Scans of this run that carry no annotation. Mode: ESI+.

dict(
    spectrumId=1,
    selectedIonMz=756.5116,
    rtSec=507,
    mz_array=np.array([158.9666, 226.9502, 244.1583, 268.9699, 563.3674, 642.4524, 749.2036, 752.9935, 754.0242, 756.5063]),
    intensity_array=np.array([8, 16, 6, 9, 7, 6, 6, 7, 7, 100])
)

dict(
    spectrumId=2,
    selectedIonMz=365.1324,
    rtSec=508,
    mz_array=np.array([90.9755, 158.9645, 183.1920, 184.8873, 226.9511, 252.8760, 320.8669, 363.1554, 363.2462, 365.1371]),
    intensity_array=np.array([9, 8, 3, 9, 10, 5, 3, 2, 3, 100])
)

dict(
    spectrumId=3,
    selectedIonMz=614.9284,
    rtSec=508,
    mz_array=np.array([129.0611, 177.1250, 337.1038, 420.7932, 573.3450, 594.4098, 611.3893, 611.8950, 612.3964, 614.9307]),
    intensity_array=np.array([24, 29, 41, 21, 17, 30, 39, 70, 100, 22])
)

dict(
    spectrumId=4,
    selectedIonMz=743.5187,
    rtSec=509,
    mz_array=np.array([159.1375, 184.8915, 302.2117, 389.2513, 467.8136, 468.3189, 505.3572, 611.5360, 679.4591, 741.4820]),
    intensity_array=np.array([44, 60, 44, 45, 64, 47, 53, 44, 62, 100])
)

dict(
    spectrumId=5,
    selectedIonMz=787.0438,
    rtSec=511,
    mz_array=np.array([184.8880, 226.9494, 233.1745, 362.9302, 784.0585, 784.5657, 785.0585, 785.3372, 785.5045, 787.0444]),
    intensity_array=np.array([3, 2, 4, 2, 8, 6, 5, 2, 4, 100])
)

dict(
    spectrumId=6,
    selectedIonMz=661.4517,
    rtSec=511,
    mz_array=np.array([158.9650, 184.8891, 226.9497, 244.1715, 252.8777, 320.8582, 388.8451, 658.9639, 659.5109, 661.4506]),
    intensity_array=np.array([6, 5, 13, 5, 8, 6, 6, 5, 7, 100])
)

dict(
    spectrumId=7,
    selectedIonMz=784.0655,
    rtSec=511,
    mz_array=np.array([128.8405, 175.1351, 184.8875, 226.9539, 233.1754, 313.1948, 331.2390, 503.3202, 723.5552, 763.8542]),
    intensity_array=np.array([41, 78, 54, 100, 68, 53, 49, 48, 43, 46])
)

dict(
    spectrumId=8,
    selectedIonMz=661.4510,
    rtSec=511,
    mz_array=np.array([117.0894, 184.8866, 206.1433, 216.9214, 226.9537, 235.1665, 388.8492, 456.8504, 561.6374, 661.4485]),
    intensity_array=np.array([4, 4, 3, 3, 3, 4, 3, 3, 3, 100])
)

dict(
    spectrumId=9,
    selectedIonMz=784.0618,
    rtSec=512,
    mz_array=np.array([81.0331, 117.0923, 158.9632, 175.1321, 184.8877, 186.1263, 226.9543, 509.3649, 563.3849, 784.0637]),
    intensity_array=np.array([29, 40, 27, 53, 38, 38, 34, 40, 26, 100])
)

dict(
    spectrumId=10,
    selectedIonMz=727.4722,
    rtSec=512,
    mz_array=np.array([90.9153, 108.0841, 115.0788, 226.9504, 320.8668, 337.1051, 685.4437, 724.9785, 725.4890, 727.4725]),
    intensity_array=np.array([7, 9, 10, 12, 7, 12, 11, 9, 13, 100])
)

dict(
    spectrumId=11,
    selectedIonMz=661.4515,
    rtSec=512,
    mz_array=np.array([226.9550, 354.8895, 388.8484, 401.2562, 637.4385, 640.4252, 658.9835, 659.4845, 659.8795, 661.4507]),
    intensity_array=np.array([3, 2, 3, 3, 2, 3, 3, 4, 3, 100])
)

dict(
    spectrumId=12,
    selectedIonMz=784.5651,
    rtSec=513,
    mz_array=np.array([99.0849, 175.1295, 216.9181, 226.9512, 233.1680, 244.1673, 781.1194, 781.5220, 783.0250, 784.5673]),
    intensity_array=np.array([19, 25, 20, 31, 32, 20, 20, 24, 25, 100])
)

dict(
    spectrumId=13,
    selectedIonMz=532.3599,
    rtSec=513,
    mz_array=np.array([90.9794, 117.0901, 158.9630, 195.9397, 214.1222, 226.9518, 227.9547, 337.8581, 489.2939, 532.3529]),
    intensity_array=np.array([12, 9, 12, 9, 13, 82, 10, 11, 9, 100])
)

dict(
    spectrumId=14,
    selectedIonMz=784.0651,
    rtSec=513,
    mz_array=np.array([117.0935, 175.1323, 184.8891, 346.7885, 447.2837, 472.9225, 545.3852, 621.4236, 780.5084, 784.0603]),
    intensity_array=np.array([22, 20, 26, 21, 24, 24, 23, 21, 20, 100])
)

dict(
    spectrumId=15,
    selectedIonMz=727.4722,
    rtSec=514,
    mz_array=np.array([87.0452, 137.1082, 203.1268, 704.4702, 704.9743, 724.9975, 725.3833, 725.4994, 725.5906, 727.4745]),
    intensity_array=np.array([5, 1, 2, 2, 1, 11, 1, 9, 1, 100])
)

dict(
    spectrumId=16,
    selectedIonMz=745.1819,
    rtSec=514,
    mz_array=np.array([467.3045, 505.3311, 737.5082, 741.4849, 741.9869, 742.4832, 742.9858, 743.1812, 743.5356, 745.1801]),
    intensity_array=np.array([4, 4, 4, 6, 6, 6, 4, 4, 5, 100])
)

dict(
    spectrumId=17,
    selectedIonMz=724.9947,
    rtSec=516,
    mz_array=np.array([87.0435, 117.0887, 203.1301, 229.1410, 233.1743, 258.1635, 704.4560, 704.9921, 722.4949, 724.9937]),
    intensity_array=np.array([33, 9, 13, 9, 8, 8, 13, 8, 9, 100])
)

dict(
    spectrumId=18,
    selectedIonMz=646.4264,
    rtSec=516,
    mz_array=np.array([226.9456, 293.2015, 310.8377, 320.8624, 337.1055, 365.1358, 642.9351, 643.9492, 644.4670, 646.4341]),
    intensity_array=np.array([12, 10, 9, 11, 51, 8, 10, 7, 12, 100])
)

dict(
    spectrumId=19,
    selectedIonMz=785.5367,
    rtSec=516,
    mz_array=np.array([117.0932, 175.1322, 184.8872, 226.9524, 365.1338, 745.1710, 783.0245, 783.5466, 783.9739, 785.5300]),
    intensity_array=np.array([18, 10, 9, 14, 14, 6, 7, 8, 6, 100])
)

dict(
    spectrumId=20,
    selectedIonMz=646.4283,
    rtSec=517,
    mz_array=np.array([158.9617, 184.8908, 226.9563, 337.1028, 407.7490, 579.2903, 623.4308, 643.9496, 644.4528, 646.4286]),
    intensity_array=np.array([4, 6, 5, 26, 3, 3, 3, 7, 7, 100])
)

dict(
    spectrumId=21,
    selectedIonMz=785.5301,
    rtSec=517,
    mz_array=np.array([88.0513, 175.1431, 215.1462, 226.9458, 362.9156, 365.1370, 650.6236, 783.0519, 783.5343, 785.5335]),
    intensity_array=np.array([8, 9, 13, 20, 9, 20, 8, 9, 19, 100])
)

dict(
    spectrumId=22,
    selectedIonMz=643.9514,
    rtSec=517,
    mz_array=np.array([157.1283, 226.9492, 337.1032, 623.4133, 623.9236, 632.9920, 640.4067, 640.9089, 641.4127, 643.9546]),
    intensity_array=np.array([29, 32, 39, 36, 29, 32, 88, 100, 84, 60])
)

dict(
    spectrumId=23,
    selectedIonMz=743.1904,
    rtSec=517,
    mz_array=np.array([117.0939, 226.9544, 248.1698, 389.2562, 505.3338, 554.3726, 679.4655, 737.5042, 741.4902, 743.1939]),
    intensity_array=np.array([60, 45, 56, 63, 41, 38, 44, 54, 50, 100])
)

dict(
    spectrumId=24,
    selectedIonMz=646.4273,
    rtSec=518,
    mz_array=np.array([99.0794, 206.1414, 226.9546, 337.1074, 623.4284, 643.4744, 643.6158, 643.9449, 644.4513, 646.4268]),
    intensity_array=np.array([4, 5, 4, 15, 4, 4, 3, 11, 8, 100])
)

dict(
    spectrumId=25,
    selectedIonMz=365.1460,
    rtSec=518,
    mz_array=np.array([90.9764, 158.9597, 184.8877, 197.9793, 226.9505, 243.1012, 252.8897, 271.1974, 344.9796, 363.2489]),
    intensity_array=np.array([24, 44, 29, 15, 100, 16, 12, 12, 14, 22])
)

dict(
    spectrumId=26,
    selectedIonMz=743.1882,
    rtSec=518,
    mz_array=np.array([200.9560, 226.9494, 305.8768, 325.2274, 496.3250, 584.4023, 679.4668, 738.5143, 740.3228, 741.4843]),
    intensity_array=np.array([72, 63, 59, 100, 67, 53, 52, 56, 61, 81])
)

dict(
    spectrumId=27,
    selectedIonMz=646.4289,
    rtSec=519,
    mz_array=np.array([157.1185, 184.8879, 203.1195, 226.9525, 235.1656, 337.1031, 623.4272, 643.9484, 644.4413, 646.4280]),
    intensity_array=np.array([3, 3, 2, 9, 3, 13, 3, 9, 5, 100])
)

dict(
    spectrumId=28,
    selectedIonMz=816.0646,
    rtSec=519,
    mz_array=np.array([158.9672, 200.9479, 226.9547, 247.8316, 270.9700, 552.5436, 786.5419, 787.0450, 814.5446, 816.0612]),
    intensity_array=np.array([16, 11, 11, 10, 12, 15, 17, 13, 32, 100])
)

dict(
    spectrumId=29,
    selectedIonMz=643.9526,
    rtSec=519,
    mz_array=np.array([184.8869, 200.9511, 216.9287, 226.9380, 389.2559, 611.4229, 623.4306, 640.4185, 640.9220, 641.4294]),
    intensity_array=np.array([32, 35, 22, 23, 22, 31, 28, 100, 100, 33])
)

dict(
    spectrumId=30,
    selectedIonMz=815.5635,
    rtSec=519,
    mz_array=np.array([226.9517, 337.0897, 511.0644, 786.5439, 787.0585, 812.0566, 813.0826, 813.1893, 813.5847, 815.5610]),
    intensity_array=np.array([5, 3, 3, 6, 3, 3, 6, 3, 9, 100])
)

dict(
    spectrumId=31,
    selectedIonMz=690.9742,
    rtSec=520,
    mz_array=np.array([184.8908, 206.1351, 216.9224, 226.9488, 295.2033, 352.7975, 404.9090, 687.9953, 689.4313, 690.9764]),
    intensity_array=np.array([12, 11, 19, 17, 13, 22, 15, 14, 11, 100])
)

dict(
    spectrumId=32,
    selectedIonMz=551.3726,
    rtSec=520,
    mz_array=np.array([120.9908, 282.8278, 286.8213, 298.3519, 467.8120, 533.5341, 548.3618, 549.3441, 549.4821, 551.3711]),
    intensity_array=np.array([17, 16, 20, 18, 17, 15, 15, 16, 18, 100])
)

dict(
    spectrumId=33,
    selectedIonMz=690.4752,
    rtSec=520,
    mz_array=np.array([157.1229, 184.8854, 226.9476, 258.1638, 337.0922, 420.8876, 488.8700, 688.4444, 688.5013, 690.4703]),
    intensity_array=np.array([6, 7, 10, 5, 6, 8, 6, 7, 7, 100])
)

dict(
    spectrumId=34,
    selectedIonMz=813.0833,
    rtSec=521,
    mz_array=np.array([117.0917, 198.9596, 215.1495, 226.9527, 233.1721, 274.8836, 552.5324, 715.4010, 744.8810, 745.5620]),
    intensity_array=np.array([57, 40, 41, 100, 56, 36, 58, 44, 38, 40])
)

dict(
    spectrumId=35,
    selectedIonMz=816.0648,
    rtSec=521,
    mz_array=np.array([117.0913, 150.1262, 175.1287, 226.9509, 273.1789, 813.0798, 813.5805, 814.0762, 814.5430, 816.0648]),
    intensity_array=np.array([4, 2, 1, 5, 2, 8, 8, 3, 8, 100])
)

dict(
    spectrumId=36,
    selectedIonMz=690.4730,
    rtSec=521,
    mz_array=np.array([87.0432, 101.0977, 184.8856, 206.1408, 216.9204, 226.9518, 420.8819, 687.4791, 687.9926, 690.4744]),
    intensity_array=np.array([4, 4, 4, 4, 5, 10, 4, 4, 7, 100])
)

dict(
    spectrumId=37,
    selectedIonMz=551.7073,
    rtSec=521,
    mz_array=np.array([135.1032, 200.0957, 215.1513, 216.9307, 218.9182, 264.1719, 298.3550, 406.0263, 531.4969, 551.7086]),
    intensity_array=np.array([6, 6, 7, 6, 7, 12, 7, 6, 6, 100])
)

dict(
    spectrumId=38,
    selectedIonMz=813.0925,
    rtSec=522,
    mz_array=np.array([117.0942, 175.1339, 184.8885, 186.1245, 200.9515, 226.9524, 283.9607, 552.5328, 810.6410, 813.0845]),
    intensity_array=np.array([34, 66, 26, 31, 43, 50, 25, 51, 38, 100])
)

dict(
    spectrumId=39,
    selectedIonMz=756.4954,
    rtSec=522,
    mz_array=np.array([87.0443, 226.9516, 337.1020, 338.1098, 690.6036, 733.4864, 733.9965, 754.0208, 754.5182, 756.4951]),
    intensity_array=np.array([4, 3, 10, 4, 3, 4, 4, 13, 22, 100])
)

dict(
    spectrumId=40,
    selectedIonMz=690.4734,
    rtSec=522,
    mz_array=np.array([216.9238, 218.9191, 226.9511, 235.1624, 284.8128, 352.7985, 377.1833, 687.4318, 688.4997, 690.4748]),
    intensity_array=np.array([6, 4, 14, 5, 4, 6, 4, 3, 11, 100])
)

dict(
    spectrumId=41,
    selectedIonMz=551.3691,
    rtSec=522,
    mz_array=np.array([117.0803, 121.1064, 215.1420, 298.3447, 299.3480, 496.3374, 539.6837, 546.8201, 548.2836, 551.3716]),
    intensity_array=np.array([6, 5, 5, 19, 5, 6, 6, 8, 5, 100])
)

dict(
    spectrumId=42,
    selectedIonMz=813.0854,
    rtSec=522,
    mz_array=np.array([117.0900, 158.9630, 185.1196, 226.9539, 352.8109, 371.2436, 737.4987, 763.5148, 763.8112, 813.0859]),
    intensity_array=np.array([33, 29, 16, 28, 23, 16, 16, 24, 17, 100])
)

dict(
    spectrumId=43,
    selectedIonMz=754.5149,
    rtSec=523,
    mz_array=np.array([87.0432, 88.0498, 184.8891, 337.1059, 690.5848, 704.4746, 733.4971, 733.9927, 734.5003, 754.5194]),
    intensity_array=np.array([44, 23, 26, 83, 19, 19, 30, 67, 41, 100])
)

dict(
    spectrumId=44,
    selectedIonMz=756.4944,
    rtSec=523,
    mz_array=np.array([87.0430, 184.8918, 226.9510, 337.1036, 733.4960, 734.0060, 754.0175, 754.1754, 754.5233, 756.4959]),
    intensity_array=np.array([3, 2, 2, 3, 3, 2, 10, 2, 11, 100])
)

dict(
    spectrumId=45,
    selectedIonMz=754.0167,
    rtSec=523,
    mz_array=np.array([87.0436, 88.0495, 226.9517, 229.1462, 337.1026, 727.4705, 733.4882, 733.9990, 734.5074, 754.0199]),
    intensity_array=np.array([66, 19, 20, 23, 70, 20, 45, 59, 25, 100])
)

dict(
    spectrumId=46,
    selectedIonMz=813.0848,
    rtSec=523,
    mz_array=np.array([117.0894, 158.9636, 175.1365, 200.9553, 226.9512, 764.1984, 792.0210, 809.3447, 811.4998, 813.0922]),
    intensity_array=np.array([66, 34, 66, 25, 32, 25, 30, 26, 28, 100])
)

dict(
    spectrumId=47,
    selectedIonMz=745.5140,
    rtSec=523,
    mz_array=np.array([87.0429, 200.1260, 226.9567, 331.2107, 505.3370, 525.3586, 743.2028, 743.5355, 743.8568, 745.5162]),
    intensity_array=np.array([7, 4, 6, 4, 7, 5, 4, 14, 7, 100])
)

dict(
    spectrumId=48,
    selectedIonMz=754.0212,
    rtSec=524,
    mz_array=np.array([87.0452, 226.9545, 337.1034, 338.1040, 704.4734, 733.4874, 733.9917, 734.9904, 751.5423, 754.0157]),
    intensity_array=np.array([55, 23, 84, 22, 26, 63, 48, 21, 28, 100])
)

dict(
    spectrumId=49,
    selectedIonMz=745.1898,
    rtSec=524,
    mz_array=np.array([87.0447, 175.1265, 226.9514, 229.1436, 460.2818, 679.4697, 737.5179, 743.1942, 743.5460, 745.1795]),
    intensity_array=np.array([5, 3, 3, 6, 4, 2, 5, 4, 6, 100])
)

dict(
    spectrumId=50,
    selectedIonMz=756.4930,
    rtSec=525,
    mz_array=np.array([87.0451, 226.9496, 337.1052, 733.4917, 733.9829, 734.4926, 753.9501, 754.0179, 754.5207, 756.4927]),
    intensity_array=np.array([4, 2, 6, 6, 2, 2, 2, 12, 11, 100])
)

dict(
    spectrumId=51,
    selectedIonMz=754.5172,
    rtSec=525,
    mz_array=np.array([87.0432, 175.1357, 200.1168, 226.9517, 337.1086, 710.4928, 733.4946, 733.9955, 734.4894, 754.5165]),
    intensity_array=np.array([40, 19, 18, 22, 43, 19, 41, 44, 29, 100])
)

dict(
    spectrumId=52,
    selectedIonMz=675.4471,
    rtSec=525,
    mz_array=np.array([200.9519, 206.1374, 216.9247, 226.9484, 337.1028, 346.7879, 365.1350, 652.4528, 672.9723, 675.4467]),
    intensity_array=np.array([9, 8, 6, 8, 16, 6, 15, 7, 22, 100])
)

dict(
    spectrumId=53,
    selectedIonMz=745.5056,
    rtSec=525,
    mz_array=np.array([87.0412, 157.1213, 200.9552, 229.1463, 438.2852, 447.2884, 505.3398, 563.3867, 743.5245, 745.5150]),
    intensity_array=np.array([5, 5, 4, 6, 5, 7, 5, 5, 5, 100])
)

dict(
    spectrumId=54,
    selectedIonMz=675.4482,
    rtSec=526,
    mz_array=np.array([157.1287, 200.9508, 226.9486, 337.1061, 365.1383, 631.4020, 652.4369, 672.9709, 673.4748, 675.4472]),
    intensity_array=np.array([5, 6, 8, 13, 15, 7, 6, 24, 6, 100])
)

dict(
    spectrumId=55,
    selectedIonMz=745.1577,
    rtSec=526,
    mz_array=np.array([175.1320, 216.9212, 233.1764, 306.1965, 438.7860, 496.3499, 563.3917, 737.5007, 743.1977, 743.5198]),
    intensity_array=np.array([41, 30, 60, 36, 31, 41, 48, 36, 72, 100])
)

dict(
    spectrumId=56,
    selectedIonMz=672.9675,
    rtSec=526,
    mz_array=np.array([99.0783, 337.1082, 472.8994, 647.4362, 652.4436, 669.0766, 669.4293, 669.9315, 670.4285, 670.9605]),
    intensity_array=np.array([23, 15, 18, 22, 14, 15, 100, 95, 15, 25])
)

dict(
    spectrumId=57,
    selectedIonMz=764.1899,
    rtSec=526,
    mz_array=np.array([226.9476, 351.9977, 352.9074, 430.9211, 488.8677, 727.4711, 744.8528, 745.1796, 745.4949, 745.5237]),
    intensity_array=np.array([81, 30, 36, 32, 32, 44, 100, 72, 32, 41])
)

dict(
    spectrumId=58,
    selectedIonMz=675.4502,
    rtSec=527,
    mz_array=np.array([99.0801, 184.8912, 226.9466, 337.1076, 365.1331, 537.4777, 632.4146, 672.9705, 673.4682, 675.4500]),
    intensity_array=np.array([5, 4, 5, 7, 8, 3, 3, 8, 11, 100])
)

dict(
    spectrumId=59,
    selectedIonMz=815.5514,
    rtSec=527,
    mz_array=np.array([117.0909, 175.1305, 184.8862, 226.9571, 271.1500, 621.4300, 805.0714, 813.0789, 813.5818, 815.5609]),
    intensity_array=np.array([2, 2, 2, 3, 2, 2, 2, 6, 9, 100])
)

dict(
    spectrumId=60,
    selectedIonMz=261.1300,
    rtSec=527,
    mz_array=np.array([90.9752, 148.0793, 162.0928, 164.1055, 191.0736, 205.1105, 219.1211, 220.1717, 259.2797, 261.1303]),
    intensity_array=np.array([5, 6, 4, 5, 4, 5, 4, 6, 3, 100])
)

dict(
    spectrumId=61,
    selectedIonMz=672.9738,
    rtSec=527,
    mz_array=np.array([99.0819, 215.1668, 226.9526, 320.8600, 652.9465, 669.4305, 669.9294, 670.4332, 670.9374, 672.9718]),
    intensity_array=np.array([27, 20, 18, 19, 26, 86, 100, 23, 26, 38])
)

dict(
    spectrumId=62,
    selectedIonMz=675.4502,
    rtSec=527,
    mz_array=np.array([157.1248, 177.1203, 226.9535, 337.1022, 365.1332, 366.1387, 640.9102, 672.9742, 673.4678, 675.4482]),
    intensity_array=np.array([2, 3, 3, 12, 10, 3, 3, 7, 10, 100])
)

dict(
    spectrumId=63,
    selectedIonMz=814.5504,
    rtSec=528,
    mz_array=np.array([81.0319, 158.9637, 184.8881, 226.9525, 424.8754, 526.3646, 708.7186, 812.0584, 812.5479, 814.5519]),
    intensity_array=np.array([8, 12, 8, 21, 8, 8, 8, 8, 9, 100])
)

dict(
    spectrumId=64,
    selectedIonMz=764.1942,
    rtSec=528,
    mz_array=np.array([158.9618, 184.8896, 226.9551, 284.8144, 727.9630, 728.4794, 744.8475, 745.1712, 762.1926, 764.1864]),
    intensity_array=np.array([20, 18, 38, 22, 26, 17, 24, 23, 28, 100])
)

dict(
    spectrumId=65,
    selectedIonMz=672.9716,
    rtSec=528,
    mz_array=np.array([157.1222, 158.9651, 200.9518, 631.4086, 652.4382, 652.9480, 669.4403, 669.9367, 670.4551, 670.9394]),
    intensity_array=np.array([17, 18, 24, 17, 29, 18, 77, 100, 77, 19])
)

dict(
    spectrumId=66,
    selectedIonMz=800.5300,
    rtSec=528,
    mz_array=np.array([90.9776, 115.0735, 215.1627, 226.9521, 252.8782, 456.8422, 744.8485, 745.4874, 798.0610, 800.5323]),
    intensity_array=np.array([25, 19, 16, 57, 35, 20, 21, 17, 22, 100])
)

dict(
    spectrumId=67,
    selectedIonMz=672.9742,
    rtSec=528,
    mz_array=np.array([216.9221, 226.9501, 346.7904, 669.4283, 669.9355, 670.3950, 670.4373, 670.9547, 671.4581, 672.9779]),
    intensity_array=np.array([29, 22, 20, 99, 57, 21, 100, 40, 21, 35])
)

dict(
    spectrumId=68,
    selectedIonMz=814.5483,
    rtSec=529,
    mz_array=np.array([158.9660, 226.9520, 244.1660, 337.1040, 389.2684, 571.8880, 749.4130, 772.7627, 812.0750, 814.5568]),
    intensity_array=np.array([17, 31, 7, 21, 8, 9, 8, 10, 12, 100])
)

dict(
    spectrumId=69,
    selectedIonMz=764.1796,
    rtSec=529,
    mz_array=np.array([158.9656, 226.9520, 320.8651, 744.8615, 745.1766, 745.5306, 760.5856, 762.2024, 762.5190, 764.1905]),
    intensity_array=np.array([17, 57, 14, 12, 40, 30, 12, 20, 13, 100])
)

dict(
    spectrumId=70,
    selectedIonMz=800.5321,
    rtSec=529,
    mz_array=np.array([81.0311, 87.0453, 158.9626, 226.9482, 252.8783, 320.8615, 524.8179, 592.8219, 797.5386, 800.5369]),
    intensity_array=np.array([24, 21, 30, 81, 21, 23, 21, 25, 23, 100])
)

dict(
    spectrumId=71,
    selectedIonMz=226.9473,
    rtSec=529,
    mz_array=np.array([90.9762, 144.1019, 158.9649]),
    intensity_array=np.array([100, 5, 39])
)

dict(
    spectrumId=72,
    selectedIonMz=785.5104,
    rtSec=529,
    mz_array=np.array([87.0437, 184.8882, 226.9520, 756.4887, 762.5190, 763.5209, 764.1767, 783.0461, 783.5152, 785.5170]),
    intensity_array=np.array([10, 14, 21, 10, 14, 11, 8, 18, 8, 100])
)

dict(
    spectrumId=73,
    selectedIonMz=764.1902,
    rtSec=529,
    mz_array=np.array([218.9217, 226.9506, 430.9224, 447.2910, 727.4713, 744.8443, 745.1861, 745.5258, 762.1931, 764.1887]),
    intensity_array=np.array([15, 22, 18, 13, 14, 43, 18, 18, 13, 100])
)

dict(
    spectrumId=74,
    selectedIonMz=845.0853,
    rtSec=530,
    mz_array=np.array([184.8896, 226.9493, 365.1371, 684.6515, 841.2227, 841.5834, 841.9133, 842.6008, 843.5612, 845.0768]),
    intensity_array=np.array([11, 10, 20, 12, 16, 15, 9, 9, 23, 100])
)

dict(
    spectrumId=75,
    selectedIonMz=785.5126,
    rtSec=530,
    mz_array=np.array([226.9484, 762.5063, 763.0132, 763.5086, 764.1825, 764.8577, 781.5341, 783.0344, 783.5449, 785.5151]),
    intensity_array=np.array([5, 4, 3, 4, 3, 4, 3, 9, 15, 100])
)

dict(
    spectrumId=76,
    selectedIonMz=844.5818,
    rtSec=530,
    mz_array=np.array([226.9501, 365.1348, 822.9093, 840.8936, 841.2310, 841.5709, 841.6680, 841.9197, 842.1023, 844.5799]),
    intensity_array=np.array([20, 19, 12, 10, 17, 10, 9, 10, 10, 100])
)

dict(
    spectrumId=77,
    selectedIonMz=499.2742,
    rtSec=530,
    mz_array=np.array([90.9766, 158.9651, 184.8877, 226.9513, 252.8765, 312.8405, 362.9200, 365.1399, 406.7429, 496.3242]),
    intensity_array=np.array([27, 33, 13, 100, 24, 9, 14, 8, 8, 8])
)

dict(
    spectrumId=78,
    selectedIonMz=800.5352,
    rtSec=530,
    mz_array=np.array([158.9567, 184.8839, 226.9516, 320.8690, 365.1272, 430.9028, 498.8984, 744.8379, 745.1830, 800.5399]),
    intensity_array=np.array([23, 13, 43, 13, 14, 13, 15, 16, 14, 100])
)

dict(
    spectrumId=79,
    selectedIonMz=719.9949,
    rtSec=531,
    mz_array=np.array([157.1232, 184.8928, 226.9555, 243.9442, 252.8738, 388.8577, 446.7146, 515.8912, 717.5033, 719.9948]),
    intensity_array=np.array([9, 24, 14, 7, 8, 6, 7, 6, 8, 100])
)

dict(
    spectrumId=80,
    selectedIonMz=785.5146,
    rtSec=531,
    mz_array=np.array([87.0447, 226.9507, 762.5062, 763.0170, 763.5219, 764.1929, 764.5189, 783.0355, 783.5349, 785.5154]),
    intensity_array=np.array([4, 4, 6, 4, 3, 3, 4, 7, 10, 100])
)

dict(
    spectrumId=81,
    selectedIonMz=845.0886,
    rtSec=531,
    mz_array=np.array([184.8901, 226.9501, 841.2321, 841.5639, 841.6617, 841.9205, 842.1046, 842.5973, 843.5692, 845.0850]),
    intensity_array=np.array([4, 13, 7, 6, 5, 9, 5, 7, 17, 100])
)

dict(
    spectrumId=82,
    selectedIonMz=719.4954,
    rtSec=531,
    mz_array=np.array([87.0434, 184.8922, 185.8873, 226.9521, 320.8554, 379.9179, 583.0370, 716.5593, 717.0117, 719.4918]),
    intensity_array=np.array([8, 12, 6, 9, 4, 6, 5, 5, 9, 100])
)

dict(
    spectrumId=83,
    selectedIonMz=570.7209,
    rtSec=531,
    mz_array=np.array([115.0697, 158.9606, 200.9495, 215.1436, 226.9527, 234.0500, 362.9334, 431.9187, 568.4151, 570.7199]),
    intensity_array=np.array([6, 7, 10, 5, 7, 7, 7, 6, 5, 100])
)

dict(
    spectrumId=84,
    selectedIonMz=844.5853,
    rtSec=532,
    mz_array=np.array([226.9504, 840.9028, 841.2440, 841.5657, 841.8922, 842.0551, 842.1107, 842.5608, 842.6036, 844.5812]),
    intensity_array=np.array([12, 8, 6, 7, 3, 3, 4, 4, 6, 100])
)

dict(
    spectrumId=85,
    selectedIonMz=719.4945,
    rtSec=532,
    mz_array=np.array([87.0459, 117.0897, 157.1200, 216.9261, 226.9524, 243.9422, 696.9479, 717.0166, 717.5153, 719.4964]),
    intensity_array=np.array([3, 3, 3, 5, 4, 5, 3, 4, 9, 100])
)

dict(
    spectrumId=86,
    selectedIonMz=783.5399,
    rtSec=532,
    mz_array=np.array([87.0430, 739.4993, 762.5132, 763.0128, 763.5169, 763.8497, 764.1646, 764.5303, 780.5169, 783.5411]),
    intensity_array=np.array([49, 26, 100, 50, 46, 27, 25, 21, 21, 100])
)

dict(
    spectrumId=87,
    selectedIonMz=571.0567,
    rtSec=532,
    mz_array=np.array([87.0384, 175.1332, 184.8884, 200.9536, 226.9519, 240.9260, 265.9618, 283.2628, 336.9287, 571.0557]),
    intensity_array=np.array([3, 4, 9, 11, 6, 5, 6, 4, 4, 100])
)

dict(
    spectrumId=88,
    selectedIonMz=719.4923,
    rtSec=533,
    mz_array=np.array([184.8895, 185.8886, 206.1389, 226.9500, 273.2001, 698.4714, 716.5004, 717.0163, 717.5237, 719.4940]),
    intensity_array=np.array([5, 2, 2, 3, 3, 3, 2, 7, 7, 100])
)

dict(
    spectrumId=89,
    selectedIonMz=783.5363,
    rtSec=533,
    mz_array=np.array([87.0454, 733.4955, 734.0057, 762.5126, 763.0175, 763.5131, 764.5516, 779.5194, 781.5446, 783.5456]),
    intensity_array=np.array([67, 20, 22, 79, 100, 51, 22, 19, 21, 94])
)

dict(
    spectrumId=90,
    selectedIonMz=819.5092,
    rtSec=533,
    mz_array=np.array([226.9509, 785.5221, 786.0187, 786.5168, 787.0109, 815.5621, 816.0622, 816.5731, 817.0735, 817.5593]),
    intensity_array=np.array([18, 76, 65, 42, 24, 59, 100, 36, 17, 14])
)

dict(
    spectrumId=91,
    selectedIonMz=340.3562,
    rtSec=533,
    mz_array=np.array([98.1029, 131.0436, 226.9607, 281.1706, 282.1924, 300.1204, 322.2487, 338.1078, 338.3481, 340.3555]),
    intensity_array=np.array([8, 7, 10, 7, 8, 7, 7, 36, 12, 100])
)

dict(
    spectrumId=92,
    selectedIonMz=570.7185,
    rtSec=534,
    mz_array=np.array([81.0310, 200.9545, 226.9514, 283.2645, 363.9280, 385.2034, 568.0414, 568.5779, 569.0803, 570.7191]),
    intensity_array=np.array([3, 5, 6, 3, 3, 3, 3, 3, 3, 100])
)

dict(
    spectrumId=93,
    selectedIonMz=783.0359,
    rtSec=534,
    mz_array=np.array([87.0439, 184.8873, 733.4897, 762.5121, 763.0182, 763.5152, 763.8501, 779.5256, 780.5372, 783.0347]),
    intensity_array=np.array([38, 18, 17, 31, 44, 35, 17, 24, 28, 100])
)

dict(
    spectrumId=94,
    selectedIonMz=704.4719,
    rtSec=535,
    mz_array=np.array([158.9638, 184.0695, 226.9498, 346.7906, 365.1443, 430.9184, 566.8220, 669.9268, 701.9871, 704.4633]),
    intensity_array=np.array([10, 17, 29, 8, 10, 10, 6, 6, 16, 100])
)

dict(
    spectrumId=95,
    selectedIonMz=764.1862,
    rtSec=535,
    mz_array=np.array([90.9760, 226.9535, 431.2473, 744.8447, 745.1842, 745.5164, 762.2039, 762.5308, 762.6063, 764.1917]),
    intensity_array=np.array([12, 28, 9, 27, 12, 22, 10, 12, 9, 100])
)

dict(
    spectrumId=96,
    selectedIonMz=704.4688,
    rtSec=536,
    mz_array=np.array([115.0753, 157.1242, 158.9617, 226.9504, 430.9099, 660.4225, 681.4802, 681.9601, 702.4911, 704.4664]),
    intensity_array=np.array([6, 6, 7, 17, 11, 5, 5, 7, 8, 100])
)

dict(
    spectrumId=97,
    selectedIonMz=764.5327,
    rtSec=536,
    mz_array=np.array([184.8843, 226.9531, 728.4920, 744.8505, 745.1772, 745.5288, 761.5997, 762.5360, 762.8906, 764.5250]),
    intensity_array=np.array([9, 17, 8, 10, 11, 11, 8, 14, 11, 100])
)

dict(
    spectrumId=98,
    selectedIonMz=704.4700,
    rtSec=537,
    mz_array=np.array([157.1246, 158.9666, 184.0727, 226.9536, 365.1385, 430.9149, 498.8932, 701.9981, 702.4960, 704.4713]),
    intensity_array=np.array([4, 4, 5, 17, 4, 14, 5, 13, 5, 100])
)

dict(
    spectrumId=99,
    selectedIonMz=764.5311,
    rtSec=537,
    mz_array=np.array([99.0808, 226.9532, 305.8741, 389.2548, 744.8513, 745.1991, 762.2055, 762.5265, 762.8683, 764.5266]),
    intensity_array=np.array([5, 13, 5, 5, 10, 6, 7, 8, 5, 100])
)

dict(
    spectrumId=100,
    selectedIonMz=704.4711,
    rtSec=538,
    mz_array=np.array([99.0768, 158.9648, 184.0810, 226.9538, 365.1330, 430.9096, 681.9700, 701.9954, 702.4916, 704.4717]),
    intensity_array=np.array([3, 3, 3, 16, 2, 8, 3, 6, 3, 100])
)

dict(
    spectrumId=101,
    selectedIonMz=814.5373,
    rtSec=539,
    mz_array=np.array([87.0460, 226.9538, 678.6019, 679.6024, 762.5084, 786.0062, 791.5358, 792.0276, 812.5506, 814.5384]),
    intensity_array=np.array([7, 5, 11, 6, 4, 4, 8, 9, 7, 100])
)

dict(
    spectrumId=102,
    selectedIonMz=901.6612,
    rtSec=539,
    mz_array=np.array([158.9643, 226.9512, 566.8660, 587.5482, 588.5507, 589.5531, 814.5403, 815.0262, 815.5455, 881.2642]),
    intensity_array=np.array([9, 16, 8, 100, 30, 12, 11, 7, 10, 8])
)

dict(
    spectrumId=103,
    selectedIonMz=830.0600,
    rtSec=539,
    mz_array=np.array([87.0451, 184.8882, 186.1208, 226.9480, 352.8908, 799.3419, 821.8881, 826.5569, 828.5545, 830.0607]),
    intensity_array=np.array([13, 13, 16, 33, 15, 22, 13, 13, 64, 100])
)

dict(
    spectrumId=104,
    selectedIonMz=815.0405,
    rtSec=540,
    mz_array=np.array([87.0450, 226.9523, 678.6039, 679.6061, 791.5359, 792.0392, 812.0587, 812.5570, 813.0674, 815.0402]),
    intensity_array=np.array([3, 4, 7, 3, 6, 5, 15, 9, 8, 100])
)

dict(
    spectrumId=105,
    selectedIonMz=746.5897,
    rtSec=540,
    mz_array=np.array([90.9774, 117.0895, 678.6035, 679.6097, 680.6009, 700.5961, 724.7986, 744.1591, 744.5017, 744.8470]),
    intensity_array=np.array([10, 11, 49, 42, 10, 10, 8, 10, 13, 100])
)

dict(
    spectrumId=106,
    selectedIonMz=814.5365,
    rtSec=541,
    mz_array=np.array([87.0442, 226.9530, 678.5948, 679.5981, 791.5385, 792.0320, 792.5433, 812.0555, 812.5587, 814.5377]),
    intensity_array=np.array([4, 2, 3, 2, 5, 5, 2, 9, 11, 100])
)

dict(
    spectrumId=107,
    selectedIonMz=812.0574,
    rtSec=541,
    mz_array=np.array([87.0444, 184.8892, 203.1249, 216.9191, 678.6051, 791.5411, 792.0332, 792.5326, 809.5305, 812.0630]),
    intensity_array=np.array([62, 21, 35, 22, 31, 75, 66, 36, 22, 100])
)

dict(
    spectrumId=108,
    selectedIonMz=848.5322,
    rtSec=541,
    mz_array=np.array([226.9534, 678.5959, 814.5379, 815.0393, 815.5430, 816.0399, 844.5845, 845.0864, 845.5886, 846.1005]),
    intensity_array=np.array([17, 8, 38, 18, 14, 7, 81, 100, 49, 14])
)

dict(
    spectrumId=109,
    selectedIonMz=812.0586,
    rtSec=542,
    mz_array=np.array([87.0449, 226.9487, 678.6013, 679.5974, 762.5112, 763.0154, 791.5286, 792.0381, 792.5265, 812.0558]),
    intensity_array=np.array([23, 22, 43, 19, 18, 30, 100, 41, 30, 92])
)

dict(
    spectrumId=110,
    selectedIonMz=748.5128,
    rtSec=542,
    mz_array=np.array([226.9521, 678.6041, 679.5981, 680.6028, 744.8396, 745.1829, 745.5165, 745.8505, 746.5813, 748.5168]),
    intensity_array=np.array([12, 50, 19, 9, 30, 36, 28, 11, 9, 100])
)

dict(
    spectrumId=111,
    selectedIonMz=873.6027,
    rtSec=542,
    mz_array=np.array([108.9908, 226.9497, 389.2500, 430.9141, 566.8945, 734.6366, 786.0059, 871.6292, 871.9368, 873.6004]),
    intensity_array=np.array([4, 13, 4, 12, 5, 4, 5, 11, 4, 100])
)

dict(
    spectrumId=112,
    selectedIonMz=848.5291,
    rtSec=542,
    mz_array=np.array([226.9492, 678.6035, 814.5391, 815.0411, 815.5449, 816.0406, 844.5860, 845.0817, 845.5867, 846.0838]),
    intensity_array=np.array([18, 16, 77, 76, 38, 17, 77, 100, 53, 36])
)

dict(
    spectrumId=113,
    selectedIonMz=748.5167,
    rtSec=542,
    mz_array=np.array([226.9514, 678.5995, 679.6050, 744.8398, 745.1834, 745.5180, 745.8387, 746.0372, 746.1813, 748.5138]),
    intensity_array=np.array([11, 38, 22, 33, 55, 42, 13, 12, 8, 100])
)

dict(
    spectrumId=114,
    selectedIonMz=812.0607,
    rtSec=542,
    mz_array=np.array([87.0451, 145.0862, 678.6018, 762.5124, 765.5158, 791.5251, 792.0367, 792.5390, 793.0411, 812.0593]),
    intensity_array=np.array([36, 14, 26, 25, 14, 72, 40, 41, 16, 100])
)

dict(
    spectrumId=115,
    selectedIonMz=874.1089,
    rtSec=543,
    mz_array=np.array([158.9669, 175.1311, 226.9469, 362.9227, 870.6348, 871.1319, 871.6290, 872.1226, 872.5732, 874.1066]),
    intensity_array=np.array([6, 7, 15, 12, 6, 7, 11, 8, 18, 100])
)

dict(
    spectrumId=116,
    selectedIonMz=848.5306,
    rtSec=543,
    mz_array=np.array([226.9557, 678.6019, 814.5397, 815.0449, 815.5366, 816.0401, 844.5776, 845.0859, 845.5866, 846.1021]),
    intensity_array=np.array([27, 29, 100, 87, 24, 27, 77, 91, 54, 22])
)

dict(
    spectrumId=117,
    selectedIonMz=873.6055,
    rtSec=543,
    mz_array=np.array([184.8879, 226.9503, 430.9181, 498.9026, 786.0235, 843.5497, 844.5828, 871.1162, 871.6254, 873.6052]),
    intensity_array=np.array([2, 6, 5, 4, 3, 2, 2, 3, 8, 100])
)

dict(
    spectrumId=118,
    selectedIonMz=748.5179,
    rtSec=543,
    mz_array=np.array([184.8910, 200.9500, 678.6029, 679.6074, 744.8443, 745.1776, 745.5206, 745.8482, 746.5341, 748.5135]),
    intensity_array=np.array([5, 3, 26, 19, 27, 25, 15, 12, 4, 100])
)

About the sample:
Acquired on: maXis
Sample: run type: blank
Project: Danone fermentation study
Repository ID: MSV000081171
